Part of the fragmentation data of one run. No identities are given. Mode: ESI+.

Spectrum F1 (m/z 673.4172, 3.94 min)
(437.256 4%); (352.201 5%); (257.160 22%); (243.143 11%); (239.149 12%); (226.134 5%); (225.132 36%); (222.141 6%); (221.136 30%); (208.124 6%); (207.120 31%); (189.108 8%); (175.075 20%); (169.065 7%); (165.106 19%); (165.069 4%); (161.110 31%); (155.084 12%); (147.093 20%); (144.050 10%); (143.046 100%); (141.067 8%); (137.108 18%); (123.054 4%); (119.059 6%); (115.048 36%); (111.016 36%); (109.073 10%); (101.030 12%); (99.015 27%); (95.056 7%); (85.033 18%); (75.011 9%)

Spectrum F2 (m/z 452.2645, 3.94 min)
(452.264 7%); (436.249 5%); (434.253 7%); (422.234 14%); (421.240 5%); (420.237 19%); (416.286 7%); (400.273 10%); (399.278 8%); (398.275 33%); (386.257 29%); (385.262 24%); (384.259 100%); (348.282 8%); (120.075 19%); (88.045 5%)

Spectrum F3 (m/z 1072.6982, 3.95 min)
(697.407 6%); (696.403 27%); (695.400 73%); (401.279 25%); (400.276 100%)

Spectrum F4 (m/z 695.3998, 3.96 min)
(695.399 100%); (522.311 1%); (521.306 2%); (440.228 4%); (439.225 15%); (280.148 1%); (279.144 4%); (265.128 1%)

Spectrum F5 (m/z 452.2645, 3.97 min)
(452.264 6%); (436.251 6%); (434.253 8%); (422.234 13%); (421.241 5%); (420.236 20%); (416.286 6%); (400.273 10%); (399.279 8%); (398.275 33%); (387.259 5%); (386.257 29%); (385.262 25%); (384.259 100%); (348.281 8%); (120.075 19%); (88.045 4%)

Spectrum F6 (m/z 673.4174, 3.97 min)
(257.161 22%); (243.143 11%); (239.149 11%); (226.135 6%); (225.132 37%); (222.140 5%); (221.137 30%); (207.120 27%); (189.108 8%); (175.076 20%); (169.064 8%); (165.105 16%); (161.110 23%); (155.084 13%); (147.093 18%); (144.050 7%); (143.046 100%); (141.066 8%); (137.108 24%); (123.054 6%); (119.059 7%); (115.048 35%); (111.016 37%); (109.073 10%); (101.031 11%); (99.015 25%); (95.056 8%); (85.033 16%); (75.011 9%)

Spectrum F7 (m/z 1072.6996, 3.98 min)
(697.407 6%); (696.402 27%); (695.399 69%); (401.278 24%); (400.275 100%)

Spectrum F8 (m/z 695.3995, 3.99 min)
(695.400 100%); (522.309 1%); (521.307 2%); (441.231 1%); (440.229 4%); (439.225 16%); (280.148 1%); (279.144 4%); (265.128 1%)

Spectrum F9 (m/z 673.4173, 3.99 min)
(257.160 21%); (243.144 10%); (239.148 10%); (226.135 5%); (225.132 35%); (222.141 5%); (221.137 29%); (208.124 5%); (207.120 29%); (189.108 9%); (175.076 20%); (169.065 6%); (165.106 16%); (161.110 25%); (157.063 5%); (155.084 15%); (147.093 17%); (144.050 8%); (143.046 100%); (141.067 7%); (137.108 23%); (123.054 4%); (119.059 6%); (115.048 32%); (111.016 38%); (109.073 10%); (101.030 12%); (99.015 25%); (95.056 8%); (85.033 16%); (75.011 10%)

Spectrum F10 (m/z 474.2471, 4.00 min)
(441.270 4%); (440.267 28%); (439.272 23%); (438.269 100%); (403.295 9%); (402.291 36%)

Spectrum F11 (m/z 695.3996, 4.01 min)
(695.400 100%); (522.311 1%); (521.306 2%); (440.229 4%); (439.225 17%); (279.144 4%); (265.127 1%)

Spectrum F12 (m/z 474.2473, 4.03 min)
(441.271 4%); (440.266 30%); (439.273 26%); (438.269 100%); (403.296 8%); (402.292 41%)

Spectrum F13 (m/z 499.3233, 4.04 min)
(470.177 6%); (468.176 10%); (442.178 22%); (441.180 6%); (440.182 32%); (434.198 20%); (433.204 10%); (432.203 41%); (407.206 9%); (406.203 34%); (405.209 18%); (404.205 100%); (396.225 12%); (390.194 7%); (369.233 8%); (368.226 32%); (239.155 5%); (225.131 14%); (221.135 12%); (207.120 21%); (201.082 6%); (189.109 11%); (165.105 21%); (162.090 13%); (161.111 39%); (147.093 32%); (144.079 5%); (141.067 11%); (137.108 13%); (133.076 8%); (123.055 6%); (119.059 9%); (109.073 17%); (102.062 7%); (95.056 12%); (85.034 18%)

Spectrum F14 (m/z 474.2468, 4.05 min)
(440.267 33%); (439.273 27%); (438.270 100%); (403.296 8%); (402.292 40%)

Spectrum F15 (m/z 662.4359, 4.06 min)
(662.436 100%); (660.419 27%); (617.404 3%); (616.395 10%); (562.380 2%); (551.330 1%); (550.352 3%); (549.349 8%); (507.302 2%); (504.308 3%); (503.302 9%); (424.280 3%); (423.275 11%); (422.246 18%); (394.213 7%); (377.207 3%); (376.202 17%); (339.223 3%); (338.222 14%); (324.182 1%); (308.172 4%); (304.142 1%); (268.112 1%); (267.107 5%); (263.129 2%); (262.128 16%); (246.135 2%); (238.128 7%); (224.149 7%); (197.060 1%); (164.084 3%); (156.080 5%); (153.030 1%); (126.028 2%)

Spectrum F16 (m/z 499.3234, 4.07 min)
(470.179 5%); (468.177 9%); (442.180 10%); (441.187 6%); (440.184 22%); (434.199 18%); (433.206 12%); (432.201 35%); (407.206 8%); (406.203 37%); (405.207 21%); (404.205 100%); (396.221 13%); (370.224 6%); (369.232 8%); (368.227 31%); (225.131 6%); (221.138 7%); (207.118 9%); (189.107 5%); (165.106 6%); (162.091 10%); (161.110 12%); (147.093 9%); (144.079 7%); (109.073 5%); (102.063 5%); (85.033 6%)

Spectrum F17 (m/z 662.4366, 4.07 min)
(662.436 100%); (660.419 55%); (617.397 4%); (616.397 10%); (550.353 4%); (549.351 9%); (507.296 3%); (504.309 3%); (503.307 10%); (424.281 4%); (423.276 19%); (422.243 18%); (394.216 4%); (377.204 4%); (376.201 19%); (339.222 6%); (338.221 28%); (308.168 3%); (304.141 3%); (267.111 4%); (263.130 4%); (262.126 20%); (238.130 8%); (224.147 5%); (164.084 4%); (156.079 17%)

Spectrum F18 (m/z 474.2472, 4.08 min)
(440.267 34%); (439.271 22%); (438.270 100%); (403.301 11%); (402.291 44%); (144.058 6%)

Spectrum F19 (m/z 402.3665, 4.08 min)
(402.367 7%); (400.275 14%); (135.077 8%); (134.071 100%); (106.044 5%); (105.041 63%)

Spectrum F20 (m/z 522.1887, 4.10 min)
(488.208 14%); (487.213 5%); (486.211 20%); (452.228 4%); (450.234 16%); (440.184 4%); (407.205 8%); (406.203 59%); (405.209 24%); (404.205 100%); (370.224 14%); (369.230 11%); (368.227 53%)

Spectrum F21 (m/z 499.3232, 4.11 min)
(497.259 6%); (470.175 7%); (468.180 8%); (442.180 13%); (441.184 5%); (440.182 21%); (434.199 16%); (433.203 12%); (432.202 40%); (407.202 6%); (406.203 35%); (405.208 22%); (404.205 100%); (396.223 11%); (370.225 6%); (369.230 4%); (368.228 29%); (162.090 12%); (144.079 5%); (102.063 6%)

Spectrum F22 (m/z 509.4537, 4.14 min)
(475.232 7%); (474.228 28%); (473.234 9%); (472.231 44%); (439.253 6%); (438.252 32%); (437.257 25%); (436.253 100%); (400.275 6%); (237.206 10%); (219.194 7%)

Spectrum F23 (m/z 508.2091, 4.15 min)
(474.228 28%); (473.234 12%); (472.231 47%); (438.251 28%); (437.257 24%); (436.253 100%); (400.276 7%); (237.206 7%); (219.194 4%)

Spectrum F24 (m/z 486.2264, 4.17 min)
(486.225 7%); (470.212 9%); (468.215 9%); (457.202 6%); (456.196 28%); (455.203 7%); (454.200 29%); (452.247 5%); (450.247 8%); (434.236 18%); (433.241 7%); (432.237 31%); (421.222 8%); (420.220 53%); (419.225 26%); (418.222 100%); (396.259 9%); (384.241 10%); (383.246 9%); (382.244 37%); (129.053 5%); (120.075 28%); (102.062 7%); (88.045 6%)

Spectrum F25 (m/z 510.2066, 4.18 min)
(475.232 6%); (474.229 25%); (473.234 10%); (472.230 43%); (439.254 8%); (438.251 29%); (437.256 26%); (436.253 100%); (400.275 5%); (237.205 6%); (219.193 5%)

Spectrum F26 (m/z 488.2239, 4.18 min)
(488.222 6%); (486.228 7%); (470.212 8%); (468.213 9%); (458.196 5%); (457.200 8%); (456.195 22%); (455.202 5%); (454.199 24%); (452.248 5%); (450.250 7%); (435.237 6%); (434.235 18%); (433.238 9%); (432.238 33%); (422.219 10%); (421.221 15%); (420.219 53%); (419.224 24%); (418.221 100%); (396.260 9%); (384.241 9%); (383.248 8%); (382.243 34%); (120.076 26%); (102.062 6%); (88.045 7%)

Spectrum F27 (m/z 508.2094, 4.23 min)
(506.306 11%); (474.229 28%); (473.236 10%); (472.232 43%); (446.283 11%); (438.251 25%); (437.257 24%); (436.254 100%); (400.276 5%)

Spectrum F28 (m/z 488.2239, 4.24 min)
(488.224 6%); (486.233 6%); (470.213 9%); (468.216 9%); (458.194 9%); (457.199 8%); (456.197 25%); (454.199 27%); (452.247 5%); (450.249 9%); (435.239 6%); (434.236 19%); (433.240 9%); (432.238 34%); (422.218 10%); (421.223 14%); (420.218 61%); (419.226 26%); (418.221 100%); (396.256 11%); (384.241 12%); (383.247 9%); (382.244 37%); (129.053 4%); (120.074 26%); (102.064 5%); (88.045 6%)

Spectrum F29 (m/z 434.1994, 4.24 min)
(434.199 5%); (400.218 8%); (399.225 7%); (398.221 29%); (382.208 30%); (381.212 22%); (380.210 100%); (344.233 21%); (166.047 5%); (153.038 12%)

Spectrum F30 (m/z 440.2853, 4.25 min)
(440.284 39%); (438.193 6%); (437.212 4%); (420.183 4%); (405.311 16%); (404.306 89%); (402.219 7%); (401.220 9%); (400.219 27%); (385.210 8%); (384.208 24%); (383.209 51%); (382.206 100%); (381.214 27%); (346.228 8%); (345.236 17%); (344.234 13%); (155.034 7%); (154.042 7%); (153.038 17%); (152.028 5%)

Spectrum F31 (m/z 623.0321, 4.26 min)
(623.032 100%); (558.015 28%); (541.006 9%); (540.004 90%); (478.985 4%); (477.985 37%); (475.990 21%); (457.979 6%); (455.983 18%); (415.966 15%); (413.971 14%); (395.958 4%); (393.964 20%); (373.957 4%); (353.947 5%); (351.952 8%); (333.940 4%); (331.944 13%); (291.927 4%); (289.930 8%); (269.923 5%)

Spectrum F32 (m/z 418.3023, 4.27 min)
(418.301 11%); (402.289 11%); (401.296 8%); (400.291 32%); (389.274 5%); (388.272 36%); (387.277 24%); (386.274 100%); (364.313 8%); (351.299 6%); (350.296 30%); (120.075 22%); (88.045 8%)

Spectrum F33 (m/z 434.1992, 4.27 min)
(434.199 7%); (400.217 10%); (399.223 7%); (398.221 27%); (383.209 6%); (382.207 31%); (381.212 27%); (380.209 100%); (345.233 5%); (344.229 15%); (338.163 5%); (166.047 6%); (153.037 14%)

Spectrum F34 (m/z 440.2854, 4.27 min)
(440.285 100%); (405.309 30%); (404.305 91%); (400.216 8%); (384.205 7%); (383.208 14%); (382.208 19%); (381.211 9%); (153.039 7%)

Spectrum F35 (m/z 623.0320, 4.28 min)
(623.032 100%); (565.244 6%); (558.015 30%); (541.006 11%); (540.004 94%); (538.255 9%); (478.984 4%); (477.985 40%); (475.989 22%); (457.978 6%); (455.983 19%); (415.966 13%); (413.971 15%); (395.960 4%); (393.964 22%); (353.947 5%); (351.951 9%); (331.944 13%); (329.948 4%); (290.915 4%); (289.931 6%); (287.936 4%); (269.924 4%)

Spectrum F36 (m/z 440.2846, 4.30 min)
(440.285 100%); (406.313 3%); (405.310 21%); (404.307 80%); (400.218 4%); (384.207 4%); (383.212 6%); (382.208 16%)

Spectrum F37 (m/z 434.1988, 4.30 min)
(434.200 4%); (400.219 8%); (399.224 8%); (398.221 30%); (383.209 5%); (382.207 36%); (381.213 30%); (380.210 100%); (345.235 6%); (344.232 20%); (166.047 4%); (153.037 13%)

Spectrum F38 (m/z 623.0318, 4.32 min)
(623.031 100%); (566.248 5%); (565.244 10%); (558.015 24%); (541.007 9%); (540.004 80%); (538.256 16%); (521.253 4%); (477.986 29%); (475.989 16%); (466.231 4%); (457.979 4%); (455.983 16%); (415.966 10%); (413.970 11%); (393.963 17%); (353.946 4%); (351.952 6%); (331.944 9%); (289.930 4%)

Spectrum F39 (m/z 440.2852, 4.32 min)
(440.285 100%); (406.310 3%); (405.310 20%); (404.307 83%); (400.219 7%); (384.209 4%); (383.210 10%); (382.208 13%); (381.212 4%); (153.038 4%)

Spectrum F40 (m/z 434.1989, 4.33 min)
(434.199 4%); (400.221 10%); (399.223 6%); (398.222 25%); (382.207 25%); (381.213 31%); (380.210 100%); (374.256 6%); (372.258 17%); (364.277 6%); (344.232 17%); (338.161 6%); (336.281 17%); (162.090 4%); (153.037 10%)

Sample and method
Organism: Moorena bouillonii
Instrument: impact HD
Shrimp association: shrimp
Setting: Lakshadweep Islands
Latitude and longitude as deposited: 10.57 N, 72.63 E
Extract: dichloromethane-methanol (2:1)
Material: cyanobacterial biomass
Dataset: Moorena bouillonii extracts
Repository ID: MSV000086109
